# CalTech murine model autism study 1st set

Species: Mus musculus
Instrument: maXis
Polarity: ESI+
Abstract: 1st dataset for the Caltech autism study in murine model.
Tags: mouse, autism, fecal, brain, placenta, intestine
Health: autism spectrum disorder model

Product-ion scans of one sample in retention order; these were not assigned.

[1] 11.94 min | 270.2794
135.000 : 12; 181.086 : 9; 209.150 : 17; 223.199 : 10; 226.209 : 10; 230.139 : 8; 268.260 : 13; 270.281 : 100

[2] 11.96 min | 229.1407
119.972 : 13; 130.085 : 14; 142.991 : 6; 148.090 : 19; 168.105 : 7; 171.050 : 7; 184.873 : 4; 184.891 : 6; 185.046 : 5; 186.984 : 13; 199.095 : 8; 211.133 : 6; 211.152 : 5; 229.140 : 100

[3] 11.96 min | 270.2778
137.046 : 15; 150.066 : 6; 175.990 : 6; 186.114 : 7; 187.094 : 9; 190.906 : 5; 195.953 : 7; 213.058 : 8; 225.110 : 6; 228.115 : 5; 230.138 : 7; 268.260 : 7; 270.281 : 100

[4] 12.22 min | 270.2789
118.966 : 6; 131.093 : 6; 170.074 : 7; 177.066 : 7; 184.875 : 13; 188.882 : 9; 196.115 : 11; 202.100 : 6; 208.202 : 9; 209.090 : 10; 225.116 : 8; 230.142 : 12; 270.281 : 100

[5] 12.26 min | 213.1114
101.072 : 8; 130.085 : 73; 131.084 : 29; 132.026 : 6; 132.158 : 6; 141.043 : 16; 149.938 : 9; 170.192 : 18; 173.086 : 6; 199.097 : 9; 207.940 : 6; 213.114 : 100

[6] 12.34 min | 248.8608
80.947 : 41; 124.087 : 100; 125.086 : 4; 126.088 : 5; 148.087 : 8; 205.998 : 5; 206.106 : 5; 206.143 : 7; 232.887 : 8; 247.167 : 60

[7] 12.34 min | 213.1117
78.058 : 5; 83.087 : 8; 130.088 : 80; 136.065 : 8; 149.938 : 10; 153.164 : 8; 168.136 : 7; 174.070 : 8; 197.105 : 10; 199.083 : 8; 213.112 : 100

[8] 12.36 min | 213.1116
115.093 : 8; 130.085 : 36; 131.091 : 11; 159.092 : 7; 170.195 : 6; 172.068 : 6; 172.086 : 5; 174.100 : 3; 175.035 : 7; 185.103 : 10; 195.122 : 6; 196.073 : 6; 213.113 : 100

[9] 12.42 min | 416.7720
80.948 : 100; 82.944 : 26; 90.977 : 8; 119.086 : 20; 159.092 : 8; 181.081 : 9; 181.870 : 12; 181.950 : 8; 190.902 : 28; 192.908 : 9; 195.127 : 8; 198.865 : 10; 207.099 : 9; 208.920 : 15; 215.052 : 8; 234.050 : 13; 235.088 : 9; 242.847 : 14; 301.178 : 12; 334.086 : 12; 357.144 : 8; 415.199 : 15

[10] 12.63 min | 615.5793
133.981 : 2; 184.899 : 2; 230.031 : 2; 232.007 : 2; 249.110 : 2; 284.818 : 2; 302.996 : 2; 305.999 : 2; 318.846 : 2; 343.741 : 2; 350.137 : 2; 360.324 : 2; 398.827 : 3; 444.965 : 2; 445.097 : 2; 450.752 : 2; 553.406 : 2; 559.488 : 2; 576.753 : 3; 612.306 : 3; 612.431 : 2; 615.580 : 100

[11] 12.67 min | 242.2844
82.944 : 14; 160.096 : 6; 182.200 : 9; 184.889 : 10; 191.872 : 4; 195.092 : 6; 199.125 : 9; 242.286 : 100

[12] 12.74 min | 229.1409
97.064 : 6; 98.989 : 4; 121.971 : 7; 128.964 : 5; 142.988 : 7; 144.977 : 5; 148.085 : 13; 152.004 : 6; 153.138 : 9; 162.996 : 6; 163.125 : 5; 163.972 : 20; 172.079 : 7; 184.891 : 8; 186.947 : 9; 186.981 : 9; 188.118 : 4; 188.911 : 9; 191.070 : 6; 202.000 : 6; 211.126 : 12; 229.141 : 100

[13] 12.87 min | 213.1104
128.079 : 8; 130.086 : 79; 131.928 : 6; 145.044 : 16; 170.187 : 13; 171.194 : 7; 180.162 : 5; 196.089 : 13; 198.118 : 8; 199.096 : 8; 213.111 : 100

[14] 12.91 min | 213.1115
118.065 : 11; 130.087 : 100; 134.070 : 12; 149.182 : 5; 170.197 : 11; 172.085 : 8; 174.102 : 7; 211.113 : 17; 213.113 : 96

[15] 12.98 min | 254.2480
111.118 : 10; 135.003 : 7; 169.086 : 7; 172.098 : 7; 173.103 : 17; 184.881 : 21; 186.103 : 14; 200.121 : 12; 207.950 : 7; 212.218 : 16; 212.238 : 18; 219.205 : 12; 254.248 : 100

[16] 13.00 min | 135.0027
112.955 : 10; 117.959 : 12; 123.951 : 6; 135.003 : 100

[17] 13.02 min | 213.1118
97.100 : 5; 130.085 : 100; 156.136 : 4; 173.094 : 6; 184.116 : 8; 197.107 : 10; 213.115 : 75

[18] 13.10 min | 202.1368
82.946 : 11; 120.059 : 100; 121.935 : 10; 122.060 : 14; 125.100 : 10; 132.983 : 8; 135.003 : 17; 137.094 : 12; 155.970 : 14; 179.976 : 7; 197.993 : 8

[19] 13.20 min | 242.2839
85.101 : 6; 97.967 : 5; 112.120 : 10; 116.975 : 6; 149.977 : 7; 172.088 : 10; 174.013 : 6; 184.894 : 6; 188.124 : 7; 202.965 : 8; 225.116 : 6; 240.233 : 6; 242.286 : 100

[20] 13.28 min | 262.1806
90.978 : 10; 115.052 : 8; 132.985 : 9; 133.102 : 9; 135.002 : 18; 161.096 : 7; 169.067 : 6; 170.997 : 13; 179.103 : 5; 203.959 : 5; 204.018 : 7; 206.118 : 12; 219.206 : 7; 230.053 : 6; 230.170 : 5; 262.184 : 100

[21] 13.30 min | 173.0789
87.047 : 5; 90.975 : 9; 132.066 : 8; 133.928 : 13; 148.982 : 8; 160.092 : 5; 173.078 : 100

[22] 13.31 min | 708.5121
80.949 : 5; 184.070 : 5; 315.199 : 4; 327.077 : 10; 328.090 : 6; 383.148 : 10; 439.208 : 38; 440.207 : 17; 495.208 : 5; 495.269 : 58; 496.275 : 21; 497.281 : 7; 539.966 : 4; 551.328 : 55; 552.337 : 14; 553.352 : 5; 607.387 : 32; 608.397 : 22; 663.455 : 51; 664.456 : 30; 704.478 : 8; 708.518 : 100

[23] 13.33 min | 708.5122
216.928 : 9; 330.963 : 6; 371.102 : 6; 383.143 : 7; 439.209 : 45; 440.203 : 9; 495.266 : 73; 496.276 : 11; 551.325 : 55; 552.336 : 21; 559.913 : 6; 607.395 : 65; 608.397 : 25; 609.428 : 6; 663.371 : 5; 663.457 : 88; 664.454 : 31; 664.952 : 5; 665.460 : 6; 704.993 : 5; 705.481 : 17; 708.516 : 100

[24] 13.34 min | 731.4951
184.075 : 6; 495.266 : 4; 663.453 : 4; 686.362 : 5; 686.440 : 53; 687.446 : 100; 688.447 : 27; 689.452 : 7; 727.973 : 9; 728.476 : 4; 731.493 : 19

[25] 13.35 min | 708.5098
206.898 : 13; 218.921 : 7; 327.074 : 22; 383.139 : 12; 384.145 : 19; 439.205 : 45; 440.200 : 18; 494.949 : 7; 495.264 : 61; 496.264 : 17; 497.277 : 10; 551.333 : 41; 552.326 : 37; 607.323 : 9; 607.392 : 62; 608.386 : 29; 663.457 : 100; 664.460 : 26; 704.981 : 8; 705.450 : 8; 705.508 : 8; 708.509 : 71

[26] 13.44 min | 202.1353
82.944 : 8; 89.960 : 5; 104.006 : 7; 114.092 : 13; 115.096 : 12; 120.058 : 100; 134.007 : 13; 135.992 : 8; 139.109 : 12; 158.984 : 9; 164.086 : 11; 172.199 : 11; 180.975 : 10; 197.992 : 9

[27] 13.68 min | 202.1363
82.945 : 8; 110.099 : 15; 114.955 : 5; 120.056 : 18; 133.997 : 12; 147.122 : 14; 159.969 : 9; 161.101 : 9; 202.138 : 100

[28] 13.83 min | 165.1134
78.921 : 4; 83.064 : 16; 120.062 : 6; 123.102 : 10; 124.085 : 22; 125.085 : 11; 125.109 : 5; 126.870 : 6; 146.847 : 4; 149.081 : 7; 165.111 : 100

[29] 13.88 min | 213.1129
83.091 : 8; 130.086 : 100; 131.093 : 7; 149.944 : 7; 152.141 : 8; 171.150 : 6; 213.114 : 64

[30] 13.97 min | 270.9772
90.975 : 15; 132.987 : 9; 133.985 : 16; 134.022 : 18; 135.003 : 100; 154.093 : 7; 195.165 : 11; 227.248 : 14; 228.127 : 10; 229.147 : 10; 245.161 : 14; 269.230 : 12
